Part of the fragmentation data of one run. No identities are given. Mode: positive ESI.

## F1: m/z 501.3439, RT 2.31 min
No.,mz,RelativeIntensity
1,59.0631,1792
2,191.1378,4862
3,219.1382,7516
4,237.1520,2435
5,247.1387,1553
6,251.1611,5325
7,265.1439,1673
8,279.1612,10000
9,297.1706,1635
10,311.1786,4777
11,325.1640,6769
12,371.2109,7386
13,377.1019,1995
14,441.2016,1909
15,441.2940,3237
16,469.2862,1284
17,469.3174,5820
18,469.3426,1284

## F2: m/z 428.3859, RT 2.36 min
No.,mz,RelativeIntensity
1,59.0634,2546
2,88.1132,213
3,102.1309,145
4,272.2182,315
5,311.2912,1635
6,311.3184,211
7,324.3264,464
8,325.3309,1249
9,327.0816,466
10,345.2051,200
11,367.9603,137
12,369.1147,459
13,369.1345,206
14,370.3480,184
15,393.3545,142
16,411.1737,1298
17,411.3040,170
18,428.3799,10000

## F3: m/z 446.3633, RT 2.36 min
No.,mz,RelativeIntensity
1,259.1669,454
2,329.2616,797
3,345.2101,10000
4,365.3129,804
5,383.3287,6079
6,405.1719,773
7,405.2373,1215
8,411.3222,7563
9,428.3538,568
10,429.2800,947
11,429.3346,834
12,446.3671,7808

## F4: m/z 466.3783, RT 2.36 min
No.,mz,RelativeIntensity
1,89.0624,495
2,133.0836,483
3,167.0940,573
4,220.1226,423
5,221.1348,587
6,235.1398,1663
7,236.1530,1326
8,239.1514,2935
9,267.1462,765
10,331.1368,449
11,332.1440,1726
12,332.1748,539
13,345.2243,916
14,346.2131,4324
15,406.2398,1242
16,449.2226,418
17,449.3785,522
18,466.3777,10000

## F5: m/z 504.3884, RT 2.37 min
No.,mz,RelativeIntensity
1,157.0835,1760
2,213.1113,911
3,231.1108,2136
4,231.1280,475
5,237.1448,481
6,313.2733,3455
7,341.3123,577
8,403.1556,940
9,444.1514,658
10,461.2694,4309
11,469.3558,10000
12,487.2463,1034
13,487.3637,517
14,487.3834,1722
15,504.3951,7686

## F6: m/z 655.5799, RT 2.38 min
No.,mz,RelativeIntensity
1,59.0619,1893
2,226.1766,685
3,226.1915,1141
4,261.0461,1349
5,300.2816,1316
6,301.1471,3162
7,301.2889,790
8,349.1812,851
9,351.2347,1992
10,376.3215,3535
11,377.2554,1180
12,579.5020,10000
13,579.5345,914
14,597.5242,2784
15,597.5504,1113
16,637.3090,1150
17,638.3137,2686
18,638.3719,2493

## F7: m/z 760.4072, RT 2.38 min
No.,mz,RelativeIntensity
1,105.0329,389
2,177.1252,364
3,184.0774,860
4,277.2141,853
5,327.1295,1299
6,431.1467,3095
7,479.2007,964
8,481.2357,666
9,521.2516,763
10,575.3227,655
11,601.2409,1266
12,603.3322,6881
13,621.3366,795
14,707.3540,1373
15,725.3594,6043
16,743.3742,994
17,743.4055,497
18,760.4068,10000

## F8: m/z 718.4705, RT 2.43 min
No.,mz,RelativeIntensity
1,387.2167,677
2,415.2074,319
3,419.2430,917
4,433.2242,769
5,447.2374,1083
6,451.2699,402
7,465.2520,328
8,479.2633,1454
9,497.2774,577
10,511.2894,663
11,525.2709,1605
12,543.3210,557
13,571.3104,2097
14,577.3718,558
15,641.4283,672
16,669.4213,3574
17,701.4479,654
18,718.4742,10000

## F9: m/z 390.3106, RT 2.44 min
No.,mz,RelativeIntensity
1,69.0730,447
2,137.0919,757
3,149.0168,638
4,149.0241,854
5,191.1760,596
6,261.1913,696
7,286.1654,547
8,301.2812,934
9,319.2993,3821
10,336.3250,6318
11,349.0690,1207
12,355.2203,609
13,355.2409,2435
14,355.2824,2566
15,372.2987,1247
16,373.2805,1665
17,373.3167,1873
18,390.3114,10000

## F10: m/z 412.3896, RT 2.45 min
No.,mz,RelativeIntensity
1,59.0627,2393
2,100.1128,225
3,311.2988,961
4,352.2255,1198
5,359.2790,392
6,376.3187,5464
7,377.3557,219
8,394.2968,224
9,394.3557,224
10,412.3859,10000

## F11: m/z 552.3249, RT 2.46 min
No.,mz,RelativeIntensity
1,59.0671,981
2,88.1150,1426
3,149.0194,148
4,184.0721,1401
5,185.9894,332
6,237.1814,187
7,279.1663,812
8,331.1437,664
9,385.3431,1432
10,455.1560,259
11,471.0667,1055
12,476.2205,1591
13,492.2970,539
14,494.2520,1216
15,511.2022,550
16,534.3750,1124
17,535.3085,563
18,552.3263,10000

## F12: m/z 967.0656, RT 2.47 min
No.,mz,RelativeIntensity
1,669.8535,315
2,700.8713,179
3,746.9116,221
4,792.9213,190
5,838.9348,261
6,847.4875,275
7,872.5203,359
8,877.4656,400
9,877.4892,427
10,880.5153,187
11,882.5289,281
12,887.9932,322
13,907.7020,434
14,908.7036,326
15,912.5382,544
16,926.5272,1631
17,942.5419,767
18,967.0687,10000

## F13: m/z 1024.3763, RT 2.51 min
No.,mz,RelativeIntensity
1,431.1516,1654
2,659.2818,461
3,742.2861,556
4,885.3057,3527
5,963.5232,876
6,964.5253,10000
7,1007.3345,582

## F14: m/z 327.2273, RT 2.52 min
No.,mz,RelativeIntensity
1,62.0608,62
2,98.9850,247
3,165.0877,58
4,174.9913,180
5,215.0251,66
6,228.0963,95
7,233.0447,144
8,250.9967,221
9,251.0455,66
10,309.2338,74
11,310.2766,123
12,310.3048,122
13,327.2270,10000

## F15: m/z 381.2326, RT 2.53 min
No.,mz,RelativeIntensity
1,321.2098,10000
2,381.2297,1138

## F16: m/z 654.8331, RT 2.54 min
No.,mz,RelativeIntensity
1,337.0225,576
2,393.0851,547
3,525.1794,1738
4,581.2412,5996
5,582.2460,1493
6,637.3037,10000
7,638.3093,5083

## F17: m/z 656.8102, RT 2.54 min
No.,mz,RelativeIntensity
1,525.1778,780
2,527.1891,747
3,581.2415,3276
4,582.2474,909
5,583.2455,3484
6,637.3054,9146
7,638.3057,513
8,639.3115,10000
9,640.3122,1281
10,648.3010,416
11,654.3315,1490
12,656.8054,3594

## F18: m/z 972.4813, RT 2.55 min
No.,mz,RelativeIntensity
1,581.2409,1864
2,637.3035,10000
3,638.3085,1111
4,654.3309,4006
5,972.4792,2681

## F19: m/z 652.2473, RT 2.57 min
No.,mz,RelativeIntensity
1,184.0735,3209
2,185.0753,512
3,186.0754,684
4,321.2266,1124
5,322.2113,1351
6,523.1483,1147
7,579.2104,603
8,579.2271,2824
9,581.2447,907
10,627.8761,1257
11,635.2881,10000
12,635.3103,3386
13,635.3375,948
14,635.3553,1264
15,637.3042,1899

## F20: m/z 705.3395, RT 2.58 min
No.,mz,RelativeIntensity
1,69.0465,1210
2,185.0858,100
3,644.3489,279
4,645.2910,559
5,645.3183,1061
6,645.3511,70
7,659.2630,141
8,659.2866,188
9,661.4535,142
10,663.3553,94
11,664.2604,378
12,664.3033,307
13,675.3049,143
14,687.3844,192
15,705.3408,10000

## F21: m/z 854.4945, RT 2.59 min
No.,mz,RelativeIntensity
1,581.2422,1175
2,637.3058,10000
3,638.3049,512
4,654.3330,4309

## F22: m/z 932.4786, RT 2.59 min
No.,mz,RelativeIntensity
1,581.2432,1160
2,637.3055,10000
3,654.3307,4167

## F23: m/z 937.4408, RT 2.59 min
No.,mz,RelativeIntensity
1,301.1401,4153
2,637.3082,522
3,659.2854,9937
4,937.4376,10000

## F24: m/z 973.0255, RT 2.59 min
No.,mz,RelativeIntensity
1,581.2417,1830
2,582.2456,841
3,637.3037,10000
4,638.3093,6270
5,654.3322,3442
6,655.3356,2008

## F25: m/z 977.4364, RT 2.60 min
No.,mz,RelativeIntensity
1,659.2871,10000
2,660.2920,612
3,977.4351,9561

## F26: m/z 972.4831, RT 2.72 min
No.,mz,RelativeIntensity
1,581.2421,1320
2,637.3031,10000
3,638.3083,740
4,654.3275,3086
5,972.4780,3145

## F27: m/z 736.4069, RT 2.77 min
No.,mz,RelativeIntensity
1,100.1125,447
2,379.2818,1790
3,380.2835,1582
4,418.2967,652
5,441.3181,86
6,674.2159,77
7,676.3640,87
8,677.4966,77
9,678.4683,222
10,687.3966,117
11,701.4421,157
12,719.4334,268
13,736.4146,10000

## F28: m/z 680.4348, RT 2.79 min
No.,mz,RelativeIntensity
1,321.1848,488
2,349.1810,553
3,353.2096,383
4,381.2058,1238
5,409.2025,1142
6,413.2321,723
7,427.2139,482
8,441.2283,2098
9,455.2059,749
10,473.2509,753
11,487.2331,1587
12,505.2777,618
13,533.2748,2336
14,539.3436,502
15,603.3882,865
16,631.3846,4326
17,663.4136,1226
18,680.4364,10000

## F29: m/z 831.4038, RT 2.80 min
No.,mz,RelativeIntensity
1,553.2562,10000
2,831.4106,2803

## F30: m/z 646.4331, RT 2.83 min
No.,mz,RelativeIntensity
1,173.0959,712
2,201.1492,440
3,209.1161,1246
4,327.2526,497
5,341.1777,238
6,485.2858,5474
7,611.3934,984
8,629.4051,1214
9,646.4321,10000

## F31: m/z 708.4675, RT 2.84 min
No.,mz,RelativeIntensity
1,339.1605,432
2,405.2009,497
3,433.2057,456
4,437.2292,485
5,465.2210,1227
6,469.2611,673
7,483.2373,649
8,497.2519,2106
9,501.2803,858
10,515.2615,569
11,529.2773,2197
12,561.3077,1974
13,627.3726,504
14,627.3928,990
15,659.4077,964
16,659.4337,556
17,691.4638,524
18,708.4636,10000

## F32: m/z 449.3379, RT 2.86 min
No.,mz,RelativeIntensity
1,59.0636,3367
2,348.2361,1534
3,432.2129,294
4,449.3359,10000

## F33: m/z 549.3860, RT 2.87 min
No.,mz,RelativeIntensity
1,119.0872,1646
2,120.0890,488
3,133.0657,1097
4,134.0695,418
5,263.1259,415
6,379.2945,410
7,397.2084,630
8,398.2072,953
9,429.2318,873
10,513.1498,614
11,532.2747,10000
12,549.3846,4468

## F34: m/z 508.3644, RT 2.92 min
No.,mz,RelativeIntensity
1,209.1320,1060
2,223.1146,504
3,237.1239,858
4,251.1436,2422
5,269.1543,2791
6,279.1383,3401
7,287.1593,389
8,297.1469,2336
9,301.1732,370
10,315.1566,1047
11,329.1743,4211
12,361.1886,787
13,361.2123,516
14,427.2874,5684
15,457.8571,561
16,459.3110,5874
17,491.3358,4705
18,508.3701,10000

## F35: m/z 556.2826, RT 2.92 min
No.,mz,RelativeIntensity
1,159.0791,1636
2,231.0784,420
3,483.1936,842
4,539.2536,10000

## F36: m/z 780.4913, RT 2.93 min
No.,mz,RelativeIntensity
1,421.2336,292
2,449.2254,230
3,477.2278,390
4,481.2603,584
5,509.2511,1156
6,541.2803,989
7,559.2888,461
8,573.2976,433
9,587.2889,1088
10,605.3308,313
11,611.4066,249
12,617.3896,229
13,633.3281,1035
14,639.3853,404
15,671.4246,363
16,703.4456,770
17,731.4349,2203
18,780.4901,10000

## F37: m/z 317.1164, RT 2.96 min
No.,mz,RelativeIntensity
1,59.0649,175
2,98.9780,136
3,214.9630,134
4,256.9606,1179
5,256.9734,182
6,299.2310,158
7,300.2500,316
8,317.1169,10000

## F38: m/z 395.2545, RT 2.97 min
No.,mz,RelativeIntensity
1,59.0632,192
2,95.0859,81
3,151.1135,359
4,312.2212,147
5,321.2124,1458
6,321.2437,299
7,334.8726,76
8,335.2250,861
9,395.2560,10000

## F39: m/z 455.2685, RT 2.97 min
No.,mz,RelativeIntensity
1,321.2104,10000
2,395.2473,2715
3,414.2626,735
4,414.2864,420
5,455.2689,8916

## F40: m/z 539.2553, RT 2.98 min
No.,mz,RelativeIntensity
1,159.0798,1943
2,175.0126,760
3,231.0755,89
4,253.1254,278
5,261.1259,754
6,284.1649,295
7,373.1023,563
8,388.2614,230
9,461.2596,501
10,477.2542,382
11,479.2111,383
12,479.2652,255
13,483.1750,385
14,483.2015,192
15,522.3236,400
16,539.2607,10000

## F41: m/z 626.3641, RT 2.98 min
No.,mz,RelativeIntensity
1,88.1136,1679
2,104.1101,753
3,184.0699,698
4,311.3004,438
5,311.3078,263
6,371.2221,287
7,566.2780,355
8,566.2908,887
9,566.3334,236
10,608.4584,123
11,626.3655,10000

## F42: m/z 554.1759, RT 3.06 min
No.,mz,RelativeIntensity
1,207.0334,867
2,223.0636,1949
3,266.9986,1723
4,281.0519,1592
5,355.0694,6473
6,371.1023,10000
7,445.1188,488
8,537.1462,1387
9,554.1786,3050

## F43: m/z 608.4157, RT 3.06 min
No.,mz,RelativeIntensity
1,309.1855,818
2,319.1673,757
3,337.1805,1620
4,347.1621,1471
5,351.1981,356
6,355.2002,342
7,365.1750,2338
8,369.2072,1203
9,379.1926,847
10,383.1900,1405
11,397.1994,1565
12,415.2122,1398
13,429.2204,1248
14,461.2562,1263
15,527.3322,2487
16,559.3614,5488
17,591.3903,2029
18,608.4119,10000

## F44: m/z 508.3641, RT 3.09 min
No.,mz,RelativeIntensity
1,131.0855,806
2,223.1114,728
3,241.1569,985
4,251.1422,2649
5,269.1527,2625
6,279.1367,6060
7,287.1646,748
8,297.1471,3477
9,301.1803,1796
10,315.1562,1353
11,329.1736,6045
12,333.2047,663
13,347.1862,881
14,361.1990,3118
15,427.2850,5161
16,459.3104,7622
17,491.3357,5562
18,508.3612,10000

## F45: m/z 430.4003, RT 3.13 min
No.,mz,RelativeIntensity
1,57.0724,744
2,59.0629,5124
3,88.1134,1503
4,97.0994,971
5,119.0867,1075
6,125.0628,275
7,171.0595,322
8,311.2895,3475
9,329.2049,1341
10,389.2208,486
11,413.2794,2002
12,413.3282,3754
13,413.3770,1001
14,430.3990,10000

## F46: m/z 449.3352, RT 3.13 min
No.,mz,RelativeIntensity
1,59.0629,4043
2,104.9939,610
3,367.2808,6304
4,386.3399,366
5,389.2620,1521
6,431.3456,386
7,432.3165,309
8,449.3401,10000

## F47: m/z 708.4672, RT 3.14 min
No.,mz,RelativeIntensity
1,409.2382,407
2,433.2050,338
3,437.2313,657
4,465.2292,722
5,469.2595,805
6,483.2395,395
7,515.2651,756
8,529.2780,771
9,561.3035,676
10,563.3428,595
11,577.3618,391
12,595.3575,381
13,599.3918,386
14,627.3843,2013
15,631.4235,538
16,659.4155,2595
17,691.4396,624
18,708.4694,10000

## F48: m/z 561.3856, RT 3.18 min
No.,mz,RelativeIntensity
1,59.0595,260
2,59.0655,620
3,283.1190,88
4,283.2227,117
5,543.4622,81
6,561.3911,10000

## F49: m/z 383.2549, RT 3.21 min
No.,mz,RelativeIntensity
1,291.2693,448
2,301.1429,635
3,323.2239,8628
4,365.3073,436
5,383.2513,10000

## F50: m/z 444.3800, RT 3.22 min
No.,mz,RelativeIntensity
1,59.0626,4011
2,309.2127,173
3,310.2127,839
4,323.2216,295
5,324.2288,1489
6,384.2484,296
7,444.3780,10000

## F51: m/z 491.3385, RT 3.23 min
No.,mz,RelativeIntensity
1,131.0849,1142
2,241.1621,908
3,251.1387,872
4,251.1742,981
5,279.1405,1125
6,297.1398,1754
7,301.1760,1671
8,313.2694,853
9,329.1758,5049
10,361.1974,1635
11,362.1705,1047
12,362.1853,851
13,390.2620,1087
14,427.2787,640
15,459.2934,737
16,474.2539,599
17,474.3085,1498
18,491.3334,10000

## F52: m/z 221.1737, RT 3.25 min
No.,mz,RelativeIntensity
1,101.0062,3959
2,153.0903,4871
3,161.0983,10000
4,179.1118,5271
5,203.0912,1870

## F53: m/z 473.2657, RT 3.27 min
No.,mz,RelativeIntensity
1,59.0634,1243
2,88.0771,308
3,88.1131,3679
4,309.2200,157
5,413.2684,546
6,455.2975,191
7,455.3682,319
8,473.2682,10000

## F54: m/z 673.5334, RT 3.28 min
No.,mz,RelativeIntensity
1,301.1471,549
2,329.2413,9810
3,367.2700,975
4,367.2921,939
5,389.2777,460
6,613.4971,3245
7,631.4967,669
8,656.4059,938
9,673.5303,10000

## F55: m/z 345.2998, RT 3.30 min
No.,mz,RelativeIntensity
1,57.0687,826
2,71.0867,621
3,81.0691,840
4,98.9829,1444
5,123.1123,436
6,155.0277,1161
7,253.2517,2289
8,270.2269,484
9,271.2685,809
10,277.2252,490
11,278.2213,656
12,285.1632,1611
13,285.1702,640
14,310.3218,692
15,327.2900,10000
16,328.0812,4993
17,328.1483,1068

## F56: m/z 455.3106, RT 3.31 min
No.,mz,RelativeIntensity
1,69.0456,233
2,240.2319,537
3,411.2069,162
4,413.2726,592
5,414.2693,3616
6,414.2980,667
7,438.4481,223
8,455.3165,10000

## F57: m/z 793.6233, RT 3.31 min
No.,mz,RelativeIntensity
1,221.1744,649
2,250.1780,607
3,408.2957,10000
4,793.6197,3911

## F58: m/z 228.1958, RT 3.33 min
No.,mz,RelativeIntensity
1,55.0571,637
2,67.0566,1011
3,81.0714,1064
4,83.0848,507
5,93.0710,445
6,95.0857,2277
7,97.0643,485
8,97.1026,626
9,109.1006,1278
10,111.0807,324
11,119.0861,721
12,133.1014,1006
13,147.1158,621
14,151.1477,435
15,175.1457,3350
16,193.1585,2075
17,211.1675,2257
18,228.1939,10000

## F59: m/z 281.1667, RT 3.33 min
No.,mz,RelativeIntensity
1,149.0221,5024
2,150.0255,8711
3,151.0275,10000
4,206.0886,751
5,207.0889,2416
6,281.1635,3301

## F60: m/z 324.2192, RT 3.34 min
No.,mz,RelativeIntensity
1,139.0166,323
2,149.0232,4546
3,205.0850,1813
4,223.1080,779
5,279.0886,596
6,279.1598,5283
7,279.1853,275
8,324.2151,10000

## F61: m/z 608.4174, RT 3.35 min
No.,mz,RelativeIntensity
1,145.1004,538
2,309.1840,975
3,319.1654,590
4,337.1740,1265
5,341.2087,2257
6,355.1902,531
7,369.2012,3132
8,383.1807,1788
9,397.1985,1550
10,401.2315,836
11,415.2105,1587
12,429.2256,6206
13,461.2492,1737
14,527.3331,2128
15,531.3644,739
16,559.3597,3806
17,591.3868,2654
18,608.4093,10000

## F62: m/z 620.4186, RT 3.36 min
No.,mz,RelativeIntensity
1,307.1241,483
2,331.1683,1199
3,349.1793,1859
4,359.1595,1000
5,367.1964,705
6,377.1722,2722
7,395.1871,1030
8,409.1984,1902
9,441.2259,2737
10,473.2462,563
11,489.3036,465
12,507.3077,951
13,539.3315,3259
14,567.3210,376
15,571.3594,6460
16,602.3592,387
17,603.3884,2148
18,620.4142,10000

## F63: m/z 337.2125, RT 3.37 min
No.,mz,RelativeIntensity
1,59.0627,10000
2,279.0967,560
3,337.2139,7422

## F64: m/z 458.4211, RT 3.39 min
No.,mz,RelativeIntensity
1,59.0622,599
2,88.1126,7480
3,315.1870,1008
4,398.3076,436
5,423.2967,359
6,423.3507,1694
7,423.3659,584
8,441.3237,2360
9,458.4201,10000

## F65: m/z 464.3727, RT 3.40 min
No.,mz,RelativeIntensity
1,74.0976,2805
2,102.1284,881
3,382.2587,434
4,423.3238,9497
5,429.0826,434
6,464.3790,10000

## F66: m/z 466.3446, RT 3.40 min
No.,mz,RelativeIntensity
1,59.0631,3127
2,135.1104,232
3,136.0393,282
4,323.2206,180
5,324.2279,405
6,349.2321,373
7,365.2266,191
8,405.2260,335
9,406.2193,184
10,406.2359,1124
11,408.2962,4390
12,448.3985,211
13,449.1109,212
14,449.1486,441
15,449.3804,476
16,449.3979,459
17,466.3516,10000

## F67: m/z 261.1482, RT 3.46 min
No.,mz,RelativeIntensity
1,98.9769,10000
2,99.9811,3955
3,139.9994,6019
4,140.9615,1341
5,159.0427,712
6,159.9964,714
7,226.1833,1700

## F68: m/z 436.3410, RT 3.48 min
No.,mz,RelativeIntensity
1,149.0220,3967
2,167.0313,707
3,279.1600,620
4,377.1365,321
5,391.2813,4829
6,401.3238,312
7,418.3257,318
8,419.3034,279
9,419.3658,506
10,419.3857,279
11,436.3385,10000

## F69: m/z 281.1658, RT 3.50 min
No.,mz,RelativeIntensity
1,149.0230,5825
2,150.0260,7896
3,151.0280,10000
4,206.0900,1138
5,207.0914,1473
6,281.1674,3198

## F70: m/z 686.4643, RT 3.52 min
No.,mz,RelativeIntensity
1,149.0221,2324
2,167.0319,453
3,205.0843,609
4,279.1579,3008
5,391.2827,10000
6,686.4595,1652

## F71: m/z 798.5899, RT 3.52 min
No.,mz,RelativeIntensity
1,149.0226,1556
2,167.0333,830
3,279.1583,952
4,391.2825,10000
5,408.3096,773
6,798.5931,1025

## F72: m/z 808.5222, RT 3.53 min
No.,mz,RelativeIntensity
1,477.2654,395
2,505.2540,363
3,509.2903,423
4,523.2700,217
5,537.2836,915
6,569.3112,807
7,583.2900,833
8,601.3312,369
9,615.3199,528
10,629.3343,1316
11,661.3633,541
12,667.4180,370
13,699.4407,293
14,727.4402,1072
15,731.4753,494
16,759.4672,1743
17,791.4960,286
18,808.5175,10000

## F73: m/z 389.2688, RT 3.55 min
No.,mz,RelativeIntensity
1,69.0713,658
2,111.1168,568
3,129.0544,900
4,149.0218,10000
5,167.0335,1367
6,242.1835,450
7,277.1442,543
8,279.1569,431
9,372.3193,2600
10,389.2701,5552

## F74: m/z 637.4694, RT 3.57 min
No.,mz,RelativeIntensity
1,89.0591,240
2,177.1094,391
3,337.0155,372
4,341.3340,471
5,358.3641,260
6,359.3692,297
7,393.0829,680
8,449.1494,733
9,525.1858,569
10,581.2422,5621
11,581.2800,268
12,628.9660,1605
13,637.4669,10000

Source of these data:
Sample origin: Homo sapiens
Strain: HuH-7 Lok
Method: positive mode QTOF lipidomics
Time: 24 h
Material: cultured hepatoma cells
Genotype: non-targeting shRNA control
Medium: delipidated serum DMEM
Treatment: oleic acid 200 uM
Project: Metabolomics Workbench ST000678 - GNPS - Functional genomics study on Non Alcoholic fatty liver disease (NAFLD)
